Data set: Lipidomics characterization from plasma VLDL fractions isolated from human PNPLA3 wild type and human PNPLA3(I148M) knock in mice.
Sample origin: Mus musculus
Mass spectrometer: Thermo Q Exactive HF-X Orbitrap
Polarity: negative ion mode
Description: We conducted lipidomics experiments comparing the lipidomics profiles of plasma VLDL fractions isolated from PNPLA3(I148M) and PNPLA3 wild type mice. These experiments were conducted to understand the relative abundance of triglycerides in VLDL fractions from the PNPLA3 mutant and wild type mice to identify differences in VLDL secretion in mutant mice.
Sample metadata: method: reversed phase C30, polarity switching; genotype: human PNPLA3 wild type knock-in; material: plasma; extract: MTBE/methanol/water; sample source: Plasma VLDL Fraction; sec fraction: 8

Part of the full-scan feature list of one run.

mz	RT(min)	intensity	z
565.5571	23.80	1.2e5	-
250.1601	23.80	9.4e4	-
737.5817	23.80	8.5e4	-
300.9760	23.81	1.2e5	-
375.1640	23.81	1.0e5	-
719.5882	23.81	9.8e4	-
399.9601	23.81	9.6e4	-
556.8713	23.81	8.8e4	-
285.9674	23.81	7.2e4	-
249.1498	23.83	1.3e5	-
294.9533	23.83	8.8e4	-
840.9455	23.83	8.3e4	-
620.8651	23.83	7.8e4	-
267.0105	23.83	7.4e4	-
535.9344	23.83	6.9e4	-
567.5370	23.83	6.9e4	-
346.8726	23.84	9.7e4	-
290.1106	23.84	8.4e4	-
653.6094	23.84	8.4e4	-
301.5285	23.84	7.8e4	-
384.0838	23.86	9.1e4	-
892.8786	23.86	8.1e4	-
224.9281	23.87	1.6e5	-
262.1237	23.87	1.2e5	-
371.1686	23.89	1.1e5	-
1011.8708	23.89	8.6e4	-
221.1544	23.89	8.4e4	-
444.9739	23.89	7.4e4	-
421.9422	23.89	6.6e4	-
891.8735	23.90	1.3e5	-
506.8725	23.90	8.2e4	-
248.9372	23.92	1.6e5	-
864.8463	23.92	7.9e4	-
539.5052	23.93	1.1e5	-
567.5365	23.93	9.7e4	-
315.1035	23.93	8.9e4	-
250.9644	23.93	8.7e4	-
468.4508	23.93	8.2e4	-
301.5254	23.93	8.0e4	-
361.1483	23.93	7.2e4	-
333.9386	23.96	8.2e4	-
522.9112	23.96	7.3e4	-
494.9703	23.96	7.2e4	-
204.9700	23.97	8.8e4	-
262.9895	23.99	9.7e4	-
542.8551	23.99	9.5e4	-
752.7214	23.99	9.0e4	-
510.4977	23.99	8.9e4	-
246.1213	23.99	8.0e4	-
594.9639	24.00	1.2e5	-
780.7523	24.02	8.6e4	-
751.7180	24.03	1.9e5	-
713.6211	24.03	1.5e5	-
258.1214	24.03	6.5e4	-
314.1089	24.05	1.0e5	-
371.1689	24.05	7.0e4	-
588.8355	24.06	9.3e4	-
250.1602	24.06	9.2e4	-
763.6053	24.08	9.0e4	-
315.1426	24.09	1.0e5	-
231.0485	24.09	7.7e4	-
300.1313	24.09	7.0e4	-
482.4664	24.11	1.1e5	-
361.1485	24.11	1.1e5	-
331.1127	24.11	1.0e5	-
249.1183	24.11	1.0e5	-
269.1402	24.11	9.9e4	-
304.1268	24.11	9.3e4	-
514.9219	24.11	9.1e4	-
248.9375	24.12	1.9e5	-
702.5880	24.12	1.6e5	-
506.8723	24.12	8.8e4	-
440.4195	24.12	7.7e4	-
606.8485	24.12	7.3e4	-
341.1582	24.12	6.9e4	-
339.2004	24.12	6.9e4	-
572.8878	24.13	9.5e4	-
229.1307	24.13	7.6e4	-
500.9066	24.15	1.5e5	-
248.7308	24.16	1.4e5	-
570.8903	24.16	1.0e5	-
344.0909	24.16	9.3e4	-
466.9445	24.16	9.1e4	-
511.4739	24.18	1.2e5	-
236.1056	24.18	1.1e5	-
200.9191	24.18	8.5e4	-
244.1067	24.19	1.0e5	-
286.1162	24.19	8.8e4	-
578.8702	24.21	8.0e4	-
276.1037	24.22	1.1e5	-
586.9039	24.22	1.0e5	-
752.7207	24.22	7.0e4	-
510.4988	24.22	6.5e4	-
371.1690	24.24	9.1e4	-
249.2190	24.24	8.6e4	-
584.9072	24.24	7.3e4	-
212.9109	24.24	7.1e4	-
334.9975	24.24	6.6e4	-
539.5050	24.25	1.2e5	-
454.4358	24.25	1.1e5	-
362.8760	24.25	1.0e5	-
710.6498	24.25	8.7e4	-
262.1238	24.27	1.1e5	-
467.9483	24.27	1.0e5	-
378.9186	24.27	9.4e4	-
399.1502	24.27	9.1e4	-
249.0232	24.27	8.6e4	-
570.8899	24.27	8.3e4	-
593.5877	24.27	6.9e4	-
264.9344	24.28	1.2e5	-
250.9644	24.28	1.0e5	-
250.1601	24.28	9.1e4	-
486.4234	24.30	1.2e5	-
702.5884	24.30	1.2e5	-
292.0902	24.31	1.1e5	-
269.1402	24.31	9.5e4	-
390.8708	24.32	9.2e4	-
574.8850	24.32	8.8e4	-
490.8589	24.32	8.1e4	-
439.8889	24.34	1.1e5	-
221.1543	24.34	1.1e5	-
246.1212	24.34	1.0e5	-
840.9460	24.34	9.0e4	-
327.0928	24.34	7.4e4	-
213.0991	24.35	9.9e4	-
313.0465	24.35	7.1e4	-
460.8919	24.35	6.7e4	-
756.9440	24.37	1.1e5	-
594.9638	24.37	9.2e4	-
1011.8696	24.37	8.5e4	-
494.9711	24.38	1.0e5	-
427.1564	24.38	9.6e4	-
253.0889	24.38	9.0e4	-
551.5418	24.38	8.7e4	-
752.7216	24.38	7.2e4	-
472.9362	24.40	1.3e5	-
544.9673	24.40	1.2e5	-
224.9235	24.41	1.7e5	-
454.4354	24.41	1.1e5	-
341.1081	24.41	8.1e4	-
568.8928	24.41	7.3e4	-
570.5177	24.43	1.3e5	-
243.0604	24.43	1.2e5	-
529.4725	24.43	1.0e5	-
249.2137	24.44	9.4e4	-
719.5874	24.44	8.2e4	-
248.7306	24.46	1.4e5	-
440.4191	24.46	9.2e4	-
317.0824	24.47	1.2e5	-
249.2188	24.47	9.6e4	-
444.9738	24.47	8.4e4	-
485.1623	24.47	7.3e4	-
236.1056	24.48	1.3e5	-
399.9601	24.48	8.8e4	-
333.9386	24.48	8.8e4	-
315.0819	24.50	1.2e5	-
506.8726	24.50	9.0e4	-
344.0909	24.50	8.4e4	-
496.4833	24.50	5.8e4	-
606.8484	24.51	1.1e5	-
807.7811	24.51	1.1e5	-
248.8280	24.51	1.1e5	-
466.9452	24.51	1.1e5	-
375.1644	24.51	8.7e4	-
266.9103	24.53	1.0e5	-
383.3535	24.53	1.0e5	-
286.1163	24.53	1.0e5	-
556.8724	24.53	9.2e4	-
542.8549	24.53	8.3e4	-
736.5862	24.54	1.2e5	-
315.1036	24.54	8.5e4	-
522.9106	24.56	8.9e4	-
273.1206	24.57	1.2e5	-
247.0940	24.57	1.1e5	-
468.4509	24.57	1.0e5	-
579.5730	24.57	9.8e4	-
653.6090	24.57	7.8e4	-
258.1214	24.57	7.7e4	-
514.4546	24.59	1.3e5	-
793.6303	24.59	1.2e5	-
426.9513	24.59	1.1e5	-
247.7947	24.59	1.0e5	-
249.1500	24.59	1.0e5	-
250.1605	24.59	7.5e4	-
426.9853	24.60	1.0e5	-
257.1255	24.60	9.6e4	-
456.8980	24.60	9.5e4	-
744.5988	24.60	6.8e4	-
472.9360	24.62	1.1e5	-
594.9637	24.62	1.1e5	-
219.1092	24.62	7.1e4	-
467.9481	24.63	9.5e4	-
620.8642	24.63	9.3e4	-
250.9807	24.63	9.1e4	-
365.1349	24.63	8.7e4	-
490.8587	24.63	7.6e4	-
333.9385	24.63	7.1e4	-
325.1845	24.64	1.7e5	-
625.5770	24.64	1.4e5	-
798.6070	24.64	1.4e5	-
